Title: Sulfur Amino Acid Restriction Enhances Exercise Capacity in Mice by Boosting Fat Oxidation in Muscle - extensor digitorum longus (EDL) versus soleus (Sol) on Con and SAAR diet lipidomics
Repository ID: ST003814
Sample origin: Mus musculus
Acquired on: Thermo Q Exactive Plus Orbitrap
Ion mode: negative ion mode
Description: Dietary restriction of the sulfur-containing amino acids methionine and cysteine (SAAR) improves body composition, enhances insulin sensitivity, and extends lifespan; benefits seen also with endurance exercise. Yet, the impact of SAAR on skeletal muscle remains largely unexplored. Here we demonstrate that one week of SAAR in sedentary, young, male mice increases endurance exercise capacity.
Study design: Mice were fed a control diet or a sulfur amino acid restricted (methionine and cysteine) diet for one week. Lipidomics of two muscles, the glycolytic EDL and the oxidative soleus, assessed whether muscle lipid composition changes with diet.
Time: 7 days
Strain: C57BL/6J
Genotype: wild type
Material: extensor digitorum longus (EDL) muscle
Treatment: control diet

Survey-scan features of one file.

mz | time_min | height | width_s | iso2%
825.503 | 14.06 | 5.5e5 | 10 | -
615.441 | 14.06 | 4.8e5 | 25 | -
745.408 | 14.06 | 4.3e5 | 11 | -
852.581 | 14.06 | 3.8e5 | 10 | -
869.560 | 14.06 | 1.5e5 | 12 | -
940.392 | 14.06 | 1.5e5 | 7 | -
397.226 | 14.06 | 1.2e5 | 7 | -
888.621 | 14.09 | 1.0e6 | 7 | -
748.329 | 14.09 | 7.1e5 | 10 | -
327.233 | 14.09 | 5.3e5 | 24 | -
501.416 | 14.09 | 4.9e5 | 10 | -
601.428 | 14.09 | 3.4e5 | 14 | -
863.435 | 14.09 | 2.1e5 | 7 | -
204.904 | 14.09 | 1.2e5 | 15 | -
516.288 | 14.11 | 1.3e6 | 10 | -
844.513 | 14.11 | 1.1e6 | 12 | -
676.279 | 14.11 | 1.1e6 | 11 | 33
476.276 | 14.11 | 8.8e5 | 10 | -
496.282 | 14.11 | 7.2e5 | 10 | -
459.327 | 14.11 | 5.4e5 | 39 | -
871.624 | 14.11 | 3.7e5 | 11 | -
918.570 | 14.11 | 2.4e5 | 10 | -
560.279 | 14.11 | 2.0e5 | 7 | -
682.286 | 14.11 | 1.8e5 | 12 | -
720.497 | 14.13 | 8.4e5 | 10 | -
952.583 | 14.13 | 5.5e5 | 11 | 52
715.570 | 14.13 | 3.3e5 | 8 | -
456.270 | 14.13 | 2.8e5 | 10 | -
536.295 | 14.13 | 2.2e5 | 11 | -
405.036 | 14.13 | 2.1e5 | 7 | -
997.829 | 14.13 | 2.0e5 | 8 | -
556.302 | 14.13 | 2.0e5 | 10 | -
540.271 | 14.13 | 1.9e5 | 8 | -
615.496 | 14.13 | 1.5e5 | 12 | -
758.613 | 14.13 | 1.3e5 | 22 | -
745.503 | 14.16 | 5.7e5 | 11 | -
456.087 | 14.16 | 5.1e5 | 10 | -
561.525 | 14.16 | 3.8e5 | 8 | -
700.932 | 14.16 | 3.5e5 | 8 | -
547.401 | 14.16 | 1.7e5 | 7 | -
552.500 | 14.16 | 1.6e5 | 8 | -
841.806 | 14.16 | 1.5e5 | 10 | -
791.866 | 14.18 | 3.8e5 | 11 | -
924.598 | 14.18 | 3.0e5 | 10 | -
612.522 | 14.18 | 2.8e5 | 8 | -
582.511 | 14.18 | 2.3e5 | 8 | -
696.630 | 14.18 | 1.7e5 | 17 | -
588.477 | 14.18 | 1.5e5 | 10 | -
655.421 | 14.18 | 1.3e5 | 17 | -
467.410 | 14.18 | 1.3e5 | 15 | -
709.641 | 14.18 | 1.2e5 | 18 | -
965.764 | 14.18 | 1.2e5 | 12 | -
718.539 | 14.20 | 6.1e5 | 10 | -
874.580 | 14.20 | 5.7e5 | 10 | -
778.561 | 14.20 | 5.2e5 | 10 | 26
802.603 | 14.20 | 3.8e5 | 7 | 23
567.512 | 14.20 | 3.2e5 | 7 | -
828.573 | 14.20 | 2.3e5 | 10 | -
493.263 | 14.20 | 2.0e5 | 7 | -
728.647 | 14.20 | 1.7e5 | 8 | -
721.645 | 14.20 | 1.3e5 | 28 | -
523.310 | 14.23 | 1.0e6 | 11 | 13
768.531 | 14.23 | 5.7e5 | 11 | -
577.448 | 14.23 | 4.7e5 | 10 | -
501.395 | 14.23 | 3.4e5 | 10 | -
553.283 | 14.23 | 2.7e5 | 8 | -
757.612 | 14.23 | 2.0e5 | 18 | -
742.668 | 14.23 | 1.2e5 | 22 | -
687.544 | 14.25 | 7.0e5 | 12 | 8
839.618 | 14.25 | 4.2e5 | 22 | -
395.353 | 14.25 | 3.8e5 | 8 | -
851.522 | 14.25 | 3.5e5 | 7 | -
620.525 | 14.25 | 2.7e5 | 12 | -
616.446 | 14.25 | 2.6e5 | 12 | -
407.389 | 14.25 | 2.5e5 | 14 | -
561.417 | 14.25 | 2.5e5 | 8 | -
888.446 | 14.25 | 1.7e5 | 6 | -
625.427 | 14.25 | 1.7e5 | 8 | -
579.536 | 14.25 | 1.2e5 | 17 | -
789.219 | 14.27 | 9.5e5 | 6 | -
735.652 | 14.27 | 2.5e5 | 21 | -
920.556 | 14.27 | 2.2e5 | 11 | -
832.320 | 14.27 | 1.7e5 | 8 | -
778.597 | 14.27 | 1.6e5 | 10 | -
888.575 | 14.27 | 1.3e5 | 10 | -
533.421 | 14.30 | 1.1e6 | 8 | -
672.498 | 14.30 | 9.9e5 | 14 | 11
804.293 | 14.30 | 9.2e5 | 11 | -
661.614 | 14.30 | 7.3e5 | 14 | -
915.598 | 14.30 | 6.4e5 | 11 | -
758.513 | 14.30 | 5.5e5 | 14 | -
969.610 | 14.30 | 2.7e5 | 7 | -
589.557 | 14.30 | 2.5e5 | 15 | -
775.616 | 14.30 | 2.3e5 | 17 | -
846.525 | 14.30 | 2.1e5 | 19 | -
339.126 | 14.30 | 2.0e5 | 7 | -
559.438 | 14.30 | 2.0e5 | 15 | -
291.160 | 14.30 | 1.7e5 | 7 | -
765.186 | 14.30 | 1.6e5 | 7 | -
719.617 | 14.30 | 1.2e5 | 21 | -
800.582 | 14.32 | 1.1e6 | 11 | -
593.442 | 14.32 | 9.0e5 | 18 | -
763.847 | 14.32 | 2.4e5 | 14 | -
590.286 | 14.34 | 1.2e6 | 10 | -
819.317 | 14.34 | 5.8e5 | 10 | -
637.470 | 14.34 | 2.2e5 | 18 | -
815.627 | 14.34 | 1.9e5 | 10 | -
627.549 | 14.34 | 1.4e5 | 8 | -
817.634 | 14.34 | 1.4e5 | 15 | -
763.682 | 14.34 | 1.2e5 | 12 | -
714.343 | 14.36 | 1.2e5 | 11 | -
804.578 | 14.39 | 1.3e6 | 12 | -
587.385 | 14.39 | 6.7e5 | 8 | -
802.593 | 14.39 | 3.7e5 | 12 | -
719.653 | 14.39 | 3.3e5 | 17 | -
734.513 | 14.39 | 2.9e5 | 8 | -
563.541 | 14.39 | 2.9e5 | 19 | -
701.615 | 14.39 | 2.5e5 | 40 | -
607.604 | 14.39 | 2.0e5 | 11 | -
836.542 | 14.39 | 2.0e5 | 32 | -
790.252 | 14.39 | 1.8e5 | 7 | -
630.463 | 14.39 | 1.8e5 | 17 | -
707.657 | 14.39 | 1.5e5 | 19 | -
567.499 | 14.39 | 1.3e5 | 14 | -
665.967 | 14.39 | 1.3e5 | 19 | -
365.342 | 14.41 | 6.0e5 | 11 | -
818.855 | 14.41 | 5.9e5 | 7 | -
802.542 | 14.41 | 4.4e5 | 7 | -
563.468 | 14.41 | 2.9e5 | 8 | -
639.483 | 14.41 | 1.5e5 | 8 | -
635.561 | 14.41 | 1.3e5 | 8 | -
821.565 | 14.43 | 7.1e5 | 11 | -
874.594 | 14.43 | 7.0e5 | 11 | -
635.600 | 14.43 | 4.7e5 | 8 | -
792.631 | 14.43 | 3.7e5 | 7 | -
680.317 | 14.43 | 3.4e5 | 10 | -
826.539 | 14.43 | 1.7e5 | 7 | -
821.356 | 14.43 | 1.6e5 | 6 | -
786.279 | 14.43 | 1.5e5 | 7 | -
904.607 | 14.43 | 1.5e5 | 11 | -
794.329 | 14.43 | 1.3e5 | 7 | -
786.612 | 14.46 | 9.8e5 | 10 | -
826.592 | 14.46 | 6.0e5 | 14 | -
550.390 | 14.46 | 5.5e5 | 8 | -
395.244 | 14.46 | 2.3e5 | 14 | -
720.657 | 14.46 | 1.8e5 | 18 | -
608.527 | 14.46 | 1.3e5 | 8 | -
733.564 | 14.46 | 1.2e5 | 10 | -
381.229 | 14.48 | 5.7e5 | 10 | -
881.608 | 14.48 | 5.1e5 | 12 | -
273.135 | 14.48 | 4.9e5 | 10 | -
816.543 | 14.48 | 4.6e5 | 12 | -
594.445 | 14.48 | 2.9e5 | 17 | -
441.250 | 14.48 | 2.5e5 | 7 | -
789.614 | 14.48 | 2.4e5 | 11 | -
302.987 | 14.48 | 1.5e5 | 12 | -
675.629 | 14.48 | 1.4e5 | 17 | -
965.760 | 14.48 | 1.3e5 | 11 | -
442.405 | 14.48 | 1.3e5 | 4 | -
876.608 | 14.50 | 4.9e5 | 11 | -
691.664 | 14.50 | 3.0e5 | 11 | -
728.355 | 14.50 | 1.8e5 | 6 | -
223.028 | 14.50 | 1.7e5 | 15 | -
578.559 | 14.50 | 1.2e5 | 10 | -
846.437 | 14.53 | 2.3e5 | 7 | -
975.494 | 14.53 | 2.1e5 | 12 | -
537.326 | 14.53 | 1.8e5 | 10 | -
479.447 | 14.53 | 1.8e5 | 15 | -
337.311 | 14.53 | 1.6e5 | 15 | -
728.522 | 14.55 | 8.9e5 | 8 | -
809.511 | 14.55 | 5.6e5 | 8 | -
449.255 | 14.55 | 5.2e5 | 14 | -
309.174 | 14.55 | 4.7e5 | 10 | -
503.264 | 14.55 | 3.9e5 | 8 | -
598.273 | 14.55 | 2.9e5 | 10 | -
578.268 | 14.55 | 2.5e5 | 10 | -
481.426 | 14.55 | 2.4e5 | 12 | -
886.509 | 14.55 | 2.3e5 | 6 | -
755.473 | 14.55 | 1.9e5 | 14 | -
213.150 | 14.55 | 1.8e5 | 26 | -
677.984 | 14.55 | 1.7e5 | 25 | -
285.207 | 14.55 | 1.7e5 | 7 | -
852.612 | 14.57 | 1.0e6 | 11 | -
914.531 | 14.57 | 8.8e5 | 10 | -
704.299 | 14.57 | 8.1e5 | 12 | -
942.566 | 14.57 | 6.6e5 | 10 | -
423.027 | 14.57 | 5.6e5 | 12 | -
629.459 | 14.57 | 5.3e5 | 18 | -
220.147 | 14.57 | 5.3e5 | 14 | -
227.201 | 14.57 | 5.1e5 | 11 | -
615.441 | 14.57 | 4.6e5 | 7 | -
906.630 | 14.57 | 4.3e5 | 7 | -
269.248 | 14.57 | 3.5e5 | 14 | -
282.252 | 14.57 | 3.3e5 | 19 | -
236.105 | 14.57 | 3.1e5 | 22 | -
353.200 | 14.57 | 3.1e5 | 8 | -
918.624 | 14.57 | 3.0e5 | 10 | -
658.294 | 14.57 | 2.8e5 | 10 | -
780.332 | 14.57 | 2.8e5 | 10 | -
279.163 | 14.57 | 2.6e5 | 8 | -
